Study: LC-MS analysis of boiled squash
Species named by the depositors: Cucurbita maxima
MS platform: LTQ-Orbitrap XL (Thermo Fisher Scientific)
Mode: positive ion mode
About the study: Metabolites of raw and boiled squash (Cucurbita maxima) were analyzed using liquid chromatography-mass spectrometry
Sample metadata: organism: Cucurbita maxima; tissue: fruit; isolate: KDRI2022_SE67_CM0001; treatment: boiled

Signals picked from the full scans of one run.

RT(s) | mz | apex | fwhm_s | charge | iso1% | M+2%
1219 | 568.296 | 2.7e5 | 9 | 1 | 28 | -
1219 | 166.086 | 2.7e5 | 11 | - | - | -
1219 | 209.154 | 2.2e5 | 9 | - | - | -
1219 | 456.213 | 5.7e4 | 14 | 1 | 30 | -
1219 | 394.111 | 5.6e4 | 9 | - | - | -
1220 | 490.171 | 2.7e5 | 9 | 1 | 26 | -
1222 | 387.201 | 2.9e5 | 11 | 1 | 17 | -
1222 | 354.145 | 1.1e5 | 9 | - | - | -
1224 | 659.327 | 2.1e5 | 9 | 1 | 35 | -
1224 | 167.034 | 2.0e5 | 9 | - | - | -
1224 | 149.023 | 1.9e5 | 9 | - | - | -
1224 | 641.317 | 1.7e5 | 9 | 1 | 34 | -
1224 | 333.206 | 1.6e5 | 7 | 1 | 14 | -
1224 | 676.354 | 1.4e5 | 9 | 1 | 40 | -
1224 | 363.165 | 8.8e4 | 12 | 1 | 14 | -
1224 | 398.202 | 8.4e4 | 12 | 1 | 19 | -
1224 | 623.306 | 7.3e4 | 9 | 1 | 47 | -
1226 | 238.071 | 2.0e5 | 10 | 1 | 9 | -
1226 | 225.112 | 8.6e4 | 9 | - | - | -
1226 | 462.179 | 7.9e4 | 7 | 1 | 29 | -
1227 | 459.092 | 1.9e5 | 12 | 1 | 24 | -
1227 | 438.169 | 7.7e4 | 9 | - | - | -
1227 | 404.191 | 6.3e4 | 9 | - | - | -
1229 | 417.173 | 3.6e5 | 9 | 1 | 18 | -
1229 | 295.102 | 2.1e5 | 9 | - | - | -
1229 | 440.249 | 9.3e4 | 9 | - | - | -
1229 | 433.147 | 7.8e4 | 9 | - | - | -
1229 | 1007.507 | 6.9e4 | 9 | 2 | 109 | -
1231 | 681.277 | 1.9e5 | 9 | 1 | 38 | -
1231 | 248.113 | 1.3e5 | 7 | - | - | -
1231 | 263.149 | 1.1e5 | 9 | - | - | -
1231 | 395.191 | 7.2e4 | 9 | - | - | -
1231 | 345.144 | 6.7e4 | 9 | - | - | -
1231 | 217.073 | 5.9e4 | 9 | - | - | -
1231 | 349.139 | 5.5e4 | 10 | 1 | 16 | -
1232 | 722.354 | 1.1e5 | 7 | 3 | 107 | -
1232 | 343.130 | 8.6e4 | 9 | - | - | -
1232 | 321.148 | 8.4e4 | 9 | - | - | -
1238 | 469.182 | 4.3e5 | 9 | 1 | 25 | -
1238 | 486.208 | 1.6e5 | 9 | 1 | 19 | -
1238 | 653.282 | 1.3e5 | 10 | 1 | 39 | -
1238 | 491.163 | 7.2e4 | 7 | 2 | 65 | -
1239 | 595.166 | 1.4e5 | 9 | 1 | 26 | -
1239 | 763.206 | 8.4e4 | 9 | 1 | 33 | -
1239 | 379.139 | 7.7e4 | 7 | - | - | -
1241 | 235.175 | 1.2e5 | 34 | - | - | -
1241 | 614.074 | 8.6e4 | 7 | 2 | 37 | -
1241 | 491.260 | 7.7e4 | 7 | - | - | -
1241 | 491.461 | 7.2e4 | 7 | - | - | -
1241 | 613.823 | 5.6e4 | 9 | 2 | 108 | -
1243 | 465.208 | 7.8e4 | 8 | - | - | -
1245 | 829.350 | 3.4e5 | 8 | 1 | 43 | 9
1245 | 235.176 | 1.9e5 | 26 | - | - | -
1245 | 225.148 | 1.4e5 | 12 | 1 | 15 | -
1245 | 448.181 | 1.3e5 | 13 | 1 | 24 | -
1245 | 243.134 | 7.9e4 | 8 | - | - | -
1245 | 376.047 | 6.3e4 | 25 | - | - | -
1246 | 349.201 | 5.2e5 | 8 | 1 | 23 | -
1246 | 546.291 | 5.0e5 | 8 | 1 | 26 | -
1246 | 529.264 | 3.0e5 | 8 | 1 | 27 | -
1246 | 625.176 | 2.4e5 | 8 | 1 | 32 | -
1246 | 492.244 | 1.7e5 | 8 | 1 | 23 | -
1246 | 793.216 | 1.6e5 | 8 | 1 | 38 | 10
1246 | 520.333 | 1.0e5 | 8 | 1 | 22 | -
1246 | 1195.529 | 7.0e4 | 8 | 2 | 135 | -
1246 | 367.211 | 7.0e4 | 8 | 1 | 19 | -
1246 | 470.220 | 6.8e4 | 10 | - | - | -
1246 | 191.143 | 5.6e4 | 8 | - | - | -
1248 | 520.181 | 3.1e5 | 8 | 1 | 24 | -
1248 | 537.171 | 1.1e5 | 8 | - | - | -
1248 | 550.192 | 1.0e5 | 8 | 1 | 22 | -
1248 | 551.246 | 9.0e4 | 8 | 1 | 30 | -
1249 | 316.223 | 6.9e4 | 8 | - | - | -
1249 | 391.196 | 6.7e4 | 7 | - | - | -
1251 | 206.081 | 3.3e5 | 7 | 1 | 10 | -
1251 | 390.116 | 1.1e5 | 9 | - | - | -
1251 | 615.226 | 9.9e4 | 13 | 1 | 38 | -
1251 | 326.181 | 9.3e4 | 9 | - | - | -
1253 | 248.113 | 9.5e4 | 9 | - | - | -
1255 | 218.102 | 2.7e5 | 10 | 1 | 9 | -
1256 | 393.154 | 3.1e5 | 8 | 1 | 22 | -
1256 | 939.961 | 6.4e4 | 7 | 2 | 83 | -
1256 | 493.207 | 6.0e4 | 8 | - | - | -
1256 | 695.252 | 5.5e4 | 7 | - | - | -
1258 | 622.328 | 2.7e5 | 8 | 3 | 107 | -
1258 | 414.233 | 1.5e5 | 10 | 1 | 18 | -
1258 | 492.244 | 1.3e5 | 10 | 1 | 20 | -
1258 | 511.217 | 1.3e5 | 8 | 1 | 17 | -
1258 | 375.144 | 1.2e5 | 8 | - | - | -
1259 | 405.188 | 2.9e5 | 8 | 1 | 21 | -
1259 | 991.480 | 1.7e5 | 10 | 1 | 62 | 18
1259 | 428.264 | 1.4e5 | 8 | - | - | -
1259 | 662.302 | 1.2e5 | 8 | 1 | 31 | -
1259 | 1001.515 | 9.7e4 | 10 | 2 | 121 | -
1259 | 681.149 | 7.1e4 | 8 | - | - | -
1259 | 303.159 | 6.9e4 | 10 | 1 | 18 | -
1259 | 542.259 | 6.0e4 | 10 | 1 | 34 | -
1259 | 680.949 | 5.8e4 | 8 | - | - | -
1261 | 400.233 | 4.2e5 | 8 | 1 | 22 | -
1261 | 787.388 | 7.7e4 | 8 | - | - | -
1261 | 681.350 | 6.8e4 | 8 | - | - | -
1261 | 782.432 | 6.7e4 | 6 | - | - | -
1261 | 851.185 | 6.2e4 | 8 | 2 | 83 | -
1264 | 748.302 | 2.6e5 | 7 | 1 | 29 | -
1264 | 731.276 | 2.1e5 | 7 | 1 | 37 | -
1264 | 551.212 | 1.3e5 | 7 | 1 | 21 | -
1264 | 753.258 | 6.1e4 | 7 | - | - | -
1264 | 762.354 | 6.1e4 | 8 | - | - | -
1266 | 219.101 | 1.5e5 | 9 | - | - | -
1266 | 235.174 | 1.4e5 | 7 | - | - | -
1266 | 540.244 | 1.3e5 | 7 | 1 | 17 | -
1266 | 546.291 | 1.1e5 | 8 | 1 | 24 | -
1266 | 367.211 | 5.6e4 | 10 | - | - | -
1266 | 235.189 | 5.5e4 | 65 | - | - | -
1268 | 408.223 | 3.8e5 | 7 | 1 | 18 | -
1268 | 183.092 | 2.7e5 | 7 | 1 | 11 | -
1268 | 209.154 | 2.3e5 | 9 | 1 | 11 | -
1268 | 398.202 | 2.1e5 | 10 | 1 | 21 | -
1268 | 363.165 | 1.8e5 | 10 | 1 | 19 | -
1268 | 143.070 | 1.6e5 | 9 | - | - | -
1268 | 211.133 | 1.1e5 | 9 | - | - | -
1268 | 413.178 | 9.4e4 | 7 | - | - | -
1269 | 225.148 | 4.6e5 | 9 | 1 | 12 | -
1269 | 409.183 | 1.7e5 | 9 | 1 | 21 | -
1271 | 365.196 | 1.2e5 | 9 | 1 | 22 | -
1271 | 385.185 | 1.0e5 | 10 | - | - | -
1271 | 931.963 | 7.8e4 | 7 | 2 | 79 | -
1271 | 621.644 | 7.5e4 | 7 | 3 | 81 | -
1271 | 205.122 | 6.6e4 | 9 | - | - | -
1273 | 544.275 | 1.9e5 | 9 | 1 | 28 | -
1273 | 235.174 | 1.3e5 | 36 | - | - | -
1273 | 352.160 | 1.1e5 | 9 | 1 | 20 | -
1273 | 564.359 | 8.9e4 | 9 | 1 | 21 | -
1275 | 147.044 | 1.2e5 | 7 | - | - | -
1275 | 460.181 | 1.2e5 | 7 | - | - | -
1275 | 681.277 | 1.1e5 | 9 | 1 | 35 | -
1275 | 281.102 | 7.1e4 | 7 | - | - | -
1276 | 371.168 | 5.7e4 | 9 | - | - | -
1278 | 673.307 | 4.2e5 | 7 | 1 | 36 | 8
1278 | 708.344 | 3.8e5 | 7 | 1 | 29 | -
1278 | 691.317 | 3.6e5 | 7 | 1 | 27 | -
1278 | 657.312 | 3.4e5 | 11 | 1 | 33 | 6
1278 | 683.292 | 2.3e5 | 11 | 1 | 34 | 8
1278 | 674.338 | 1.4e5 | 9 | 1 | 26 | -
1278 | 449.192 | 9.0e4 | 11 | 1 | 27 | -
1278 | 178.035 | 6.0e4 | 1240 | - | - | -
1278 | 679.293 | 5.8e4 | 9 | - | - | -
1278 | 347.185 | 5.5e4 | 7 | - | - | -
1280 | 389.217 | 3.2e5 | 11 | 1 | 23 | -
1280 | 218.102 | 2.6e5 | 9 | - | - | -
1280 | 429.209 | 2.4e5 | 11 | 1 | 20 | -
1280 | 207.101 | 1.4e5 | 5 | - | - | -
1282 | 495.183 | 1.7e5 | 9 | 1 | 22 | -
1282 | 235.176 | 1.6e5 | 12 | - | - | -
1282 | 581.816 | 1.3e5 | 7 | 2 | 53 | -
1282 | 207.138 | 1.2e5 | 9 | - | - | -
1282 | 490.228 | 7.1e4 | 10 | - | - | -
1282 | 550.249 | 7.1e4 | 9 | 1 | 33 | -
1282 | 455.191 | 6.5e4 | 9 | - | - | -
1282 | 429.248 | 5.8e4 | 7 | - | - | -
1283 | 243.123 | 4.7e5 | 7 | 1 | 12 | -
1283 | 207.102 | 4.4e5 | 5 | 1 | 11 | -
1283 | 427.157 | 2.9e5 | 9 | 1 | 23 | -
1283 | 165.091 | 1.3e5 | 7 | - | - | -
1283 | 1012.499 | 1.0e5 | 9 | 2 | 97 | -
1283 | 405.175 | 8.6e4 | 7 | 1 | 23 | -
1283 | 809.344 | 8.4e4 | 7 | 1 | 27 | -
1283 | 222.065 | 7.8e4 | 7 | - | - | -
1283 | 826.370 | 7.4e4 | 7 | - | - | -
1289 | 665.282 | 2.2e5 | 9 | 1 | 31 | 8
1289 | 511.282 | 1.3e5 | 7 | 2 | 42 | -
1289 | 910.460 | 6.3e4 | 7 | - | - | -
1292 | 512.206 | 6.1e4 | 8 | - | - | -
1295 | 227.164 | 7.3e4 | 15 | - | - | -
1297 | 407.167 | 4.8e5 | 9 | 1 | 20 | -
1297 | 402.212 | 1.4e5 | 9 | 1 | 17 | -
1297 | 791.346 | 1.1e5 | 7 | - | - | -
1297 | 430.243 | 1.0e5 | 9 | 1 | 21 | -
1297 | 341.123 | 6.1e4 | 9 | - | - | -
1297 | 1002.505 | 5.8e4 | 10 | 2 | 112 | -
1297 | 423.141 | 5.7e4 | 9 | - | - | -
1299 | 460.181 | 8.0e4 | 9 | - | - | -
1302 | 683.292 | 2.1e5 | 10 | 1 | 38 | -
1302 | 343.117 | 1.8e5 | 7 | - | - | -
1304 | 410.202 | 5.2e5 | 14 | 1 | 17 | -
1304 | 145.050 | 3.5e5 | 58 | - | - | -
1304 | 307.102 | 3.3e5 | 9 | 1 | 11 | -
1304 | 415.157 | 1.7e5 | 14 | 1 | 20 | -
1304 | 163.060 | 1.2e5 | 16 | - | - | -
1304 | 348.129 | 7.9e4 | 12 | - | - | -
1304 | 289.092 | 5.7e4 | 12 | - | - | -
1306 | 651.266 | 5.7e4 | 9 | 1 | 29 | -
1308 | 170.118 | 4.4e5 | 10 | 1 | 9 | -
1308 | 210.110 | 2.2e5 | 10 | - | - | -
1308 | 503.191 | 2.1e5 | 9 | 1 | 23 | -
1308 | 233.186 | 1.8e5 | 10 | 1 | 14 | -
1308 | 538.228 | 1.2e5 | 9 | 1 | 28 | -
1309 | 667.297 | 5.0e5 | 9 | 1 | 31 | 7
1309 | 479.129 | 2.6e5 | 7 | 1 | 22 | -
1309 | 561.290 | 1.6e5 | 9 | 1 | 31 | -
